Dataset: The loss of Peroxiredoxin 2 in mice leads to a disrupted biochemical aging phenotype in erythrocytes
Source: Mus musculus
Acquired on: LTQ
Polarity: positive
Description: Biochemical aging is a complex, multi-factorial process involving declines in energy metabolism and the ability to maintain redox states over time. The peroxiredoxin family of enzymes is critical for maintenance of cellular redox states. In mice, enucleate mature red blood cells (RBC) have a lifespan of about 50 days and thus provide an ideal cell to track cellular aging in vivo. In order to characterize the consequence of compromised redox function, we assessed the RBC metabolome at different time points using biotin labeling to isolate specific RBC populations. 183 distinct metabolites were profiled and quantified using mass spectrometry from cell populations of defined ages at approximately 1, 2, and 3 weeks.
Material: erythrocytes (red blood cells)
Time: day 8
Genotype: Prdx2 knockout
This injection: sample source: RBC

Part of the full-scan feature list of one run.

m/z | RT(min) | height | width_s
448.3 | 5.01 | 3.5e4 | 2
447.3 | 5.01 | 2.6e4 | 2
470.3 | 5.01 | 2.3e4 | 4
469.2 | 5.01 | 2.1e4 | 2
467.1 | 5.01 | 2.0e4 | 2
672.2 | 5.01 | 1.1e4 | 8
691.0 | 5.01 | 9.9e3 | 4
165.0 | 5.02 | 7.2e4 | 37
556.2 | 5.02 | 4.0e4 | 2
517.4 | 5.02 | 2.5e4 | 2
194.1 | 5.02 | 2.4e4 | 13
512.3 | 5.02 | 2.2e4 | 4
617.8 | 5.02 | 1.5e4 | 3
755.1 | 5.02 | 9.6e3 | 3
437.3 | 5.03 | 4.3e4 | 2
342.2 | 5.03 | 2.5e4 | 3
435.2 | 5.03 | 2.3e4 | 5
458.2 | 5.03 | 1.8e4 | 5
619.2 | 5.03 | 1.0e4 | 4
253.2 | 5.03 | 8.6e4 | 2
646.5 | 5.03 | 1.5e4 | 5
247.2 | 5.04 | 5.1e4 | 2
552.3 | 5.04 | 1.1e4 | 3
690.4 | 5.05 | 8.1e4 | 2
243.2 | 5.05 | 7.6e4 | 3
570.7 | 5.05 | 7.2e4 | 1
372.3 | 5.05 | 4.0e4 | 2
316.2 | 5.05 | 3.2e4 | 12
714.6 | 5.05 | 2.4e4 | 2
569.8 | 5.05 | 2.1e4 | 4
665.3 | 5.05 | 1.3e4 | 4
481.5 | 5.05 | 1.0e4 | 3
326.5 | 5.06 | 7.4e4 | 2
605.4 | 5.06 | 6.9e4 | 2
561.4 | 5.06 | 5.1e4 | 3
649.4 | 5.06 | 4.1e4 | 2
834.6 | 5.06 | 3.6e4 | 6
644.3 | 5.06 | 3.3e4 | 4
281.3 | 5.06 | 2.9e4 | 7
686.1 | 5.06 | 2.8e4 | 3
373.3 | 5.06 | 2.4e4 | 2
689.5 | 5.06 | 2.2e4 | 5
693.4 | 5.06 | 2.1e4 | 2
557.4 | 5.06 | 2.0e4 | 2
688.4 | 5.06 | 1.7e4 | 2
594.0 | 5.06 | 1.6e4 | 3
608.5 | 5.06 | 1.5e4 | 2
539.1 | 5.06 | 1.3e4 | 5
651.5 | 5.06 | 1.2e4 | 3
491.6 | 5.06 | 1.1e4 | 6
661.4 | 5.06 | 1.0e4 | 5
584.2 | 5.06 | 9.6e3 | 5
214.2 | 5.06 | 5.8e4 | 2
600.3 | 5.06 | 4.3e4 | 4
350.3 | 5.06 | 2.8e4 | 2
466.4 | 5.06 | 1.2e4 | 3
508.5 | 5.06 | 1.1e4 | 4
435.9 | 5.07 | 3.8e4 | 6
389.3 | 5.07 | 2.5e4 | 2
477.5 | 5.07 | 2.4e4 | 5
308.2 | 5.07 | 2.4e4 | 9
663.2 | 5.07 | 2.2e4 | 2
340.3 | 5.07 | 2.2e4 | 7
390.3 | 5.07 | 2.1e4 | 3
450.2 | 5.07 | 1.5e4 | 6
792.5 | 5.07 | 1.4e4 | 2
851.5 | 5.07 | 1.3e4 | 2
541.3 | 5.07 | 1.2e4 | 4
284.2 | 5.08 | 5.8e4 | 2
221.2 | 5.08 | 2.8e4 | 10
546.4 | 5.08 | 2.3e4 | 6
829.4 | 5.08 | 2.1e4 | 2
358.3 | 5.08 | 2.1e4 | 3
695.4 | 5.08 | 1.7e4 | 3
513.3 | 5.08 | 1.6e4 | 2
793.6 | 5.08 | 1.2e4 | 5
708.6 | 5.08 | 1.2e4 | 3
632.3 | 5.08 | 9.9e3 | 10
237.2 | 5.08 | 8.2e4 | 3
299.2 | 5.08 | 4.6e4 | 12
294.2 | 5.08 | 4.2e4 | 2
219.1 | 5.08 | 3.1e4 | 5
331.2 | 5.08 | 2.9e4 | 6
238.3 | 5.08 | 2.8e4 | 2
295.2 | 5.08 | 2.7e4 | 6
692.9 | 5.08 | 1.9e4 | 4
684.0 | 5.08 | 1.3e4 | 3
763.4 | 5.08 | 1.2e4 | 2
465.4 | 5.08 | 1.1e4 | 4
286.1 | 5.09 | 7.5e4 | 2
424.3 | 5.09 | 7.2e4 | 2
448.3 | 5.09 | 4.8e4 | 2
425.4 | 5.09 | 4.2e4 | 5
236.2 | 5.09 | 2.1e4 | 8
498.4 | 5.09 | 2.0e4 | 4
617.1 | 5.09 | 1.9e4 | 4
677.3 | 5.09 | 1.8e4 | 3
705.4 | 5.09 | 1.8e4 | 5
709.3 | 5.09 | 1.8e4 | 3
534.3 | 5.09 | 1.7e4 | 3
